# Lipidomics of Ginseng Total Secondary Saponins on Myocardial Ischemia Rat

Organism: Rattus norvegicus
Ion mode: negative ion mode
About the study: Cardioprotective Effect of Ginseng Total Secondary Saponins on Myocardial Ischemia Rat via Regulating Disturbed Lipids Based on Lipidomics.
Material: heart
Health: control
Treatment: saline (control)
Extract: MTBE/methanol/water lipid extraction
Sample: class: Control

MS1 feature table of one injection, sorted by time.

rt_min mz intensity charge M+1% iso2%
9.87 455.283 2.8e3 - - -
9.87 662.280 2.4e3 - - -
9.89 717.548 3.0e3 - - -
9.91 805.410 2.1e3 - - -
9.92 465.293 2.6e3 - - -
9.94 465.299 1.1e4 1 28 -
9.94 533.287 5.1e3 - - -
9.96 601.274 1.6e3 - - -
9.98 792.494 1.2e3 - - -
10.00 728.392 4.5e3 - - -
10.02 712.441 2.7e3 - - -
10.03 603.262 1.5e3 - - -
10.07 683.258 1.7e3 - - -
10.09 712.397 9.8e3 1 38 -
10.09 540.331 1.0e3 - - -
10.11 681.296 4.3e3 - - -
10.12 664.382 3.9e3 - - -
10.20 508.342 1.0e4 1 27 -
10.20 576.329 4.5e3 - - -
10.23 624.241 1.3e3 - - -
10.25 627.409 1.4e3 - - -
10.27 564.332 2.2e3 - - -
10.27 566.347 1.6e3 - - -
10.29 774.397 3.6e3 - - -
10.32 479.315 3.8e3 - - -
10.32 534.357 3.6e3 - - -
10.34 547.303 3.9e3 - - -
10.38 775.393 1.1e4 - - -
10.38 826.391 8.6e3 1 54 -
10.38 748.374 6.5e3 1 50 -
10.38 790.429 3.7e3 - - -
10.40 844.402 9.0e3 1 55 -
10.40 465.305 8.6e3 - - -
10.40 766.385 8.5e3 1 36 -
10.40 793.403 5.2e3 - - -
10.40 601.245 1.1e3 - - -
10.42 730.408 5.9e3 1 46 -
10.47 728.428 5.6e3 - - -
10.47 774.434 5.2e3 1 64 -
10.49 627.409 3.6e3 - - -
10.49 904.575 2.9e3 - - -
10.49 762.514 2.7e3 - - -
10.51 939.643 7.0e3 - - -
10.51 966.663 5.6e3 - - -
10.51 791.491 5.1e3 - - -
10.53 867.599 9.3e3 - - -
10.53 456.302 6.6e3 - - -
10.53 527.321 4.7e3 - - -
10.53 610.409 3.1e3 - - -
10.53 587.240 2.3e3 - - -
10.56 524.277 7.9e3 - - -
10.56 1008.598 3.2e3 - - -
10.63 745.310 7.5e3 - - -
10.63 744.853 5.0e3 3 90 -
10.63 744.137 4.9e3 2 132 -
10.63 760.381 4.1e3 1 76 -
10.63 744.024 2.9e3 - - -
10.65 536.342 1.2e4 - - -
10.65 954.660 9.4e3 - - -
10.65 745.303 7.3e3 - - -
10.65 745.315 7.2e3 - - -
10.65 744.639 7.0e3 2 46 -
10.65 744.665 6.8e3 2 45 -
10.65 744.204 6.7e3 3 188 -
10.65 745.295 6.6e3 - - -
10.65 744.218 6.6e3 3 164 -
10.65 744.168 6.5e3 2 102 -
10.65 744.191 6.3e3 3 214 -
10.65 745.282 6.0e3 - - -
10.65 744.178 6.0e3 2 100 -
10.65 744.726 5.9e3 2 70 -
10.65 992.603 5.9e3 - - -
10.65 745.230 5.9e3 - - -
10.65 744.705 5.8e3 3 73 -
10.65 744.165 5.8e3 2 126 -
10.65 745.275 5.8e3 - - -
10.65 744.211 5.7e3 3 205 -
10.65 744.746 5.6e3 2 88 -
10.65 744.184 5.4e3 2 106 -
10.65 745.262 5.3e3 - - -
10.65 744.151 5.2e3 2 119 -
10.65 744.800 5.1e3 3 78 -
10.65 744.712 5.1e3 3 84 -
10.65 744.732 5.0e3 2 82 -
10.65 744.111 5.0e3 - - -
10.65 744.753 4.8e3 3 90 -
10.65 744.124 4.7e3 - - -
10.65 744.064 4.5e3 1 68 -
10.65 744.158 4.5e3 2 137 -
10.65 744.766 4.4e3 3 80 -
10.65 744.793 4.3e3 3 91 -
10.65 744.073 4.3e3 1 71 -
10.65 744.079 4.2e3 1 73 -
10.65 744.826 4.2e3 3 116 -
10.65 744.117 4.1e3 - - -
10.65 744.833 4.1e3 3 74 -
10.65 716.391 4.0e3 - - -
10.65 744.773 4.0e3 3 89 -
10.65 699.441 4.0e3 - - -
10.65 950.675 3.9e3 - - -
10.65 743.997 3.8e3 - - -
10.65 744.846 3.7e3 3 122 -
10.65 744.050 3.6e3 - - -
10.65 745.034 3.6e3 2 141 -
10.65 745.007 3.6e3 - - -
10.65 745.028 3.3e3 - - -
10.65 743.854 3.2e3 3 178 -
10.65 744.057 3.0e3 - - -
10.65 743.788 2.4e3 3 187 -
10.65 743.848 2.0e3 - - -
10.65 743.758 1.7e3 - - -
10.67 980.674 1.1e4 - - -
10.67 716.475 1.0e4 - - -
10.67 744.144 5.7e3 2 123 -
10.67 744.699 5.7e3 2 81 -
10.67 829.558 5.5e3 - - -
10.67 921.491 5.2e3 - - -
10.67 744.739 5.1e3 2 92 -
10.67 744.813 5.0e3 2 139 -
10.67 744.719 4.8e3 3 89 -
10.67 744.086 4.4e3 - - -
10.67 744.104 4.2e3 - - -
10.67 744.994 4.0e3 3 215 -
10.67 745.087 3.8e3 - - -
10.67 744.037 3.6e3 - - -
10.67 745.043 3.6e3 2 133 -
10.67 743.977 3.2e3 - - -
10.67 745.060 3.0e3 2 109 -
10.67 743.496 2.9e3 3 80 -
10.67 500.278 2.9e3 - - -
10.67 743.896 2.5e3 - - -
10.67 743.916 2.5e3 - - -
10.67 743.924 2.4e3 - - -
10.67 743.957 2.3e3 - - -
10.67 734.420 2.0e3 - - -
10.67 743.675 1.7e3 - - -
10.77 774.434 3.3e3 - - -
10.79 790.429 8.7e3 1 45 -
10.79 602.258 7.2e3 - - -
10.79 610.418 6.6e3 - - -
10.79 719.563 6.4e3 - - -
10.79 828.570 4.9e3 - - -
10.79 457.335 4.4e3 - - -
10.79 838.594 4.4e3 - - -
10.79 451.283 2.1e3 - - -
10.79 757.424 1.7e3 - - -
10.79 457.298 1.7e3 - - -
10.81 759.442 5.0e3 1 22 -
10.81 600.390 4.3e3 - - -
10.81 677.497 4.0e3 - - -
10.83 712.432 4.0e3 1 55 -
10.83 792.494 2.9e3 - - -
10.85 741.433 8.5e2 - - -
10.88 971.507 7.3e3 1 60 -
10.88 897.492 5.1e3 1 50 -
10.92 791.491 6.0e3 - - -
10.92 924.271 8.3e2 - - -
10.94 924.483 1.2e4 1 33 -
10.94 923.584 3.0e3 1 57 -
10.94 923.416 3.0e3 1 57 -
10.94 736.480 2.1e3 - - -
10.94 536.373 2.0e3 - - -
10.94 925.457 1.8e3 - - -
10.94 924.543 1.6e3 - - -
10.94 945.429 1.1e3 - - -
10.94 922.792 7.8e2 2 158 -
10.96 947.510 1.2e4 1 58 21
10.96 772.454 3.8e3 - - -
10.96 1029.452 2.6e3 - - -
10.96 662.279 1.8e3 - - -
10.96 568.363 1.8e3 - - -
10.96 923.164 1.1e3 2 181 -
10.97 961.463 6.8e3 1 56 -
10.97 472.743 3.7e3 - - -
10.97 1149.453 2.6e3 - - -
10.97 923.231 1.6e3 3 224 -
10.97 924.568 1.5e3 - - -
10.97 924.026 1.2e3 3 105 -
10.97 923.732 1.2e3 3 94 -
10.97 924.133 1.2e3 2 92 -
10.97 923.203 9.6e2 - - -
10.99 1081.466 8.0e3 1 43 -
10.99 931.492 2.1e3 - - -
10.99 923.747 1.7e3 - - -
10.99 923.863 1.4e3 2 90 -
10.99 924.094 8.8e2 3 194 -
11.01 950.675 3.6e3 - - -
11.01 1003.447 3.2e3 - - -
11.01 923.426 3.0e3 - - -
11.01 1008.482 2.4e3 - - -
11.01 826.539 1.8e3 - - -
11.01 923.221 1.5e3 3 224 -
11.01 462.262 1.2e3 - - -
11.01 923.113 9.8e2 - - -
11.01 924.653 9.6e2 - - -
11.03 939.642 7.8e3 1 41 -
11.03 923.449 6.5e3 1 58 -
11.03 974.529 2.2e3 - - -
11.03 524.279 1.8e3 - - -
11.03 923.822 1.3e3 - - -
11.03 923.932 1.1e3 - - -
11.03 806.414 1.1e3 - - -
11.05 918.494 2.1e3 - - -
11.05 923.760 1.3e3 - - -
11.05 923.148 8.1e2 - - -
11.07 923.389 1.7e3 - - -
11.07 924.216 1.0e3 - - -
11.07 924.302 9.8e2 - - -
11.08 762.426 1.2e4 1 35 -
11.08 772.455 1.1e4 1 49 -
11.08 726.449 6.6e3 1 41 -
11.08 463.310 3.8e3 - - -
11.08 587.240 2.1e3 - - -
11.08 830.564 1.9e3 - - -
11.10 921.491 6.1e3 - - -
11.10 949.523 6.1e3 1 64 -
11.10 973.523 2.7e3 - - -
11.12 611.380 4.1e3 - - -
11.12 737.395 2.0e3 - - -
11.21 835.454 2.9e3 - - -
11.27 878.482 9.2e3 - - -
11.27 904.576 5.2e3 1 53 -
11.27 600.390 5.2e3 1 46 48
11.28 791.491 9.2e3 1 45 -
11.28 828.571 6.6e3 - - -
11.28 477.326 6.4e3 - - -
11.28 971.507 5.5e3 1 52 -
11.28 610.419 4.2e3 - - -
11.28 760.417 3.4e3 - - -
11.28 717.477 3.2e3 - - -
11.28 413.279 2.5e3 - - -
11.28 875.599 2.4e3 - - -
11.30 762.514 4.1e3 - - -
11.32 714.412 8.2e3 1 45 -
11.32 883.452 2.3e3 - - -
11.32 836.565 1.2e3 - - -
11.34 862.487 1.1e4 - - -
11.34 879.477 8.1e3 1 61 -
11.34 897.490 7.2e3 1 49 -
11.34 852.458 4.1e3 1 65 -
11.34 930.474 3.8e3 - - -
11.36 924.483 7.8e3 - - -
11.36 811.454 4.0e3 - - -
11.36 951.537 2.5e3 - - -
11.38 947.509 7.6e3 - - -
11.38 948.509 7.4e3 - - -
11.38 949.501 6.4e3 1 55 -
11.38 961.463 6.0e3 1 65 -
11.38 933.468 2.7e3 - - -
11.38 736.480 2.7e3 - - -
11.38 922.502 1.3e3 - - -
11.39 855.583 8.3e3 - - -
11.39 1081.465 5.5e3 1 71 -
11.39 923.344 2.6e3 3 97 -
11.39 839.474 2.5e3 - - -
11.41 742.500 9.9e3 - - -
11.41 461.759 7.7e3 2 38 -
11.41 918.493 5.0e3 - - -
11.41 931.492 2.7e3 - - -
11.41 426.788 2.3e3 - - -
11.41 827.542 2.3e3 - - -
11.41 924.608 1.8e3 - - -
11.41 713.441 1.7e3 - - -
11.41 923.747 1.6e3 - - -
11.41 923.725 1.6e3 3 87 -
11.41 924.196 1.3e3 - - -
11.41 923.813 1.3e3 - - -
11.41 740.473 1.2e3 - - -
11.43 800.486 8.8e3 - - -
11.43 924.555 2.8e3 - - -
11.43 925.456 2.7e3 - - -
11.43 924.576 2.0e3 - - -
11.43 923.778 2.0e3 2 60 -
11.43 924.619 2.0e3 - - -
11.43 923.252 1.7e3 3 261 -
11.43 923.738 1.7e3 - - -
11.43 923.761 1.7e3 - - -
11.43 923.212 1.4e3 2 179 -
11.43 923.160 1.3e3 - - -
11.43 924.102 1.2e3 3 170 -
11.45 838.472 9.4e3 - - -
11.45 923.707 1.9e3 - - -
11.45 923.299 1.9e3 3 150 -
11.45 923.845 1.8e3 - - -
11.45 923.273 1.8e3 3 198 -
11.45 923.797 1.7e3 2 65 -
11.45 924.395 1.3e3 - - -
11.47 786.508 1.2e4 1 42 -
11.47 810.508 9.1e3 1 49 -
11.47 970.448 2.7e3 - - -
11.47 923.226 2.2e3 3 232 -
11.47 806.413 1.6e3 - - -
11.47 923.067 1.2e3 - - -
11.47 828.530 1.2e3 - - -
11.48 924.455 5.9e3 - - -
11.48 949.466 4.8e3 - - -
11.48 914.504 3.7e3 - - -
11.48 862.852 2.4e3 - - -
11.48 864.787 2.0e3 - - -
11.48 863.039 2.0e3 - - -
11.48 862.944 1.9e3 - - -
11.48 862.690 1.8e3 - - -
11.48 432.235 1.8e3 - - -
11.48 862.582 1.8e3 3 115 -
11.48 862.897 1.8e3 - - -
11.48 859.450 1.7e3 - - -
11.48 923.820 1.5e3 - - -
11.48 862.676 1.5e3 - - -
11.48 948.490 1.5e3 - - -
11.48 923.765 1.4e3 - - -
11.48 923.141 1.2e3 - - -
11.50 864.570 5.9e3 - - -
11.50 864.679 3.7e3 - - -
11.50 864.160 2.9e3 2 108 -
11.50 864.723 2.6e3 2 76 -
11.50 863.102 2.5e3 - - -
11.50 864.796 2.4e3 - - -
11.50 886.419 2.4e3 - - -
11.50 865.021 1.6e3 3 114 -
11.50 864.895 1.5e3 3 136 -
11.50 862.281 1.4e3 - - -
11.50 868.856 1.1e3 - - -
11.52 864.453 7.9e3 1 40 -
11.52 805.409 4.4e3 - - -
11.52 863.773 4.0e3 2 83 -
11.52 863.863 3.0e3 3 96 -
11.52 862.800 2.6e3 3 115 -
11.52 864.841 2.3e3 2 82 -
11.52 862.661 1.8e3 3 142 -
11.52 862.057 1.2e3 2 127 -
11.52 865.149 1.2e3 - - -
11.54 863.404 1.2e4 1 51 25
11.54 864.525 8.9e3 1 29 -
11.54 863.360 8.1e3 1 65 23
11.54 863.818 4.1e3 2 102 -
11.54 863.216 3.5e3 2 134 -
11.54 491.341 3.3e3 - - -
11.54 862.865 2.2e3 3 169 -
11.54 885.512 2.1e3 - - -
11.54 865.087 1.9e3 2 84 -
11.54 862.375 1.7e3 2 119 -
11.54 866.422 1.4e3 - - -
11.54 862.361 1.4e3 3 95 -
11.55 949.522 6.9e3 1 48 -
11.55 863.782 3.9e3 2 87 -
11.55 864.651 3.8e3 - - -
11.55 863.189 3.5e3 2 144 -
11.55 863.836 3.4e3 3 91 -
11.55 863.178 3.3e3 2 159 -
11.55 863.107 3.2e3 1 79 69
11.55 863.899 3.2e3 3 97 -
11.55 863.854 3.1e3 3 98 -
11.55 864.824 3.0e3 - - -
11.55 864.152 3.0e3 2 107 -
11.55 863.926 2.8e3 3 96 -
11.55 864.070 2.7e3 3 215 -
11.55 864.043 2.7e3 3 190 -
11.55 864.097 2.6e3 1 66 -
11.55 863.064 2.5e3 - - -
11.55 862.822 2.3e3 3 170 -
11.55 864.806 2.1e3 2 90 -
11.55 862.931 2.1e3 3 239 -
11.55 864.877 2.0e3 - - -
11.55 862.966 2.0e3 - - -
11.55 864.886 1.9e3 2 102 -
11.55 862.649 1.7e3 3 142 -
11.55 862.781 1.7e3 3 193 -
11.55 865.033 1.5e3 2 149 -
11.55 862.404 1.2e3 3 133 -
11.57 863.691 5.3e3 2 58 -
11.57 863.719 4.7e3 2 56 -
11.57 863.746 4.3e3 2 63 -
11.57 863.754 4.2e3 2 65 -
11.57 863.227 3.9e3 2 108 -
11.57 863.199 3.6e3 2 132 -
11.57 864.687 3.6e3 - - -
11.57 863.800 3.5e3 3 86 -
11.57 863.844 3.4e3 3 88 -
11.57 863.880 3.3e3 3 79 -
11.57 864.061 3.2e3 3 184 -
11.57 864.778 3.0e3 - - -
11.57 863.156 3.0e3 - - -
11.57 907.492 3.0e3 - - -
11.57 864.751 2.9e3 - - -
11.57 864.125 2.7e3 2 165 -
11.57 864.107 2.7e3 2 154 -
11.57 864.052 2.5e3 3 190 -
11.57 864.859 2.3e3 - - -
11.57 864.088 2.2e3 1 77 -
11.57 864.912 2.2e3 2 132 -
11.57 862.903 2.0e3 3 205 -
11.57 862.752 1.9e3 3 207 -
11.57 865.129 1.6e3 3 196 -
11.57 865.161 1.5e3 - - -
11.59 937.521 7.0e3 1 47 -
11.59 863.764 4.7e3 2 57 -
11.59 948.461 4.6e3 - - -
11.59 863.791 3.9e3 2 91 -
11.59 863.908 3.8e3 3 81 -
11.59 863.890 3.2e3 3 82 -
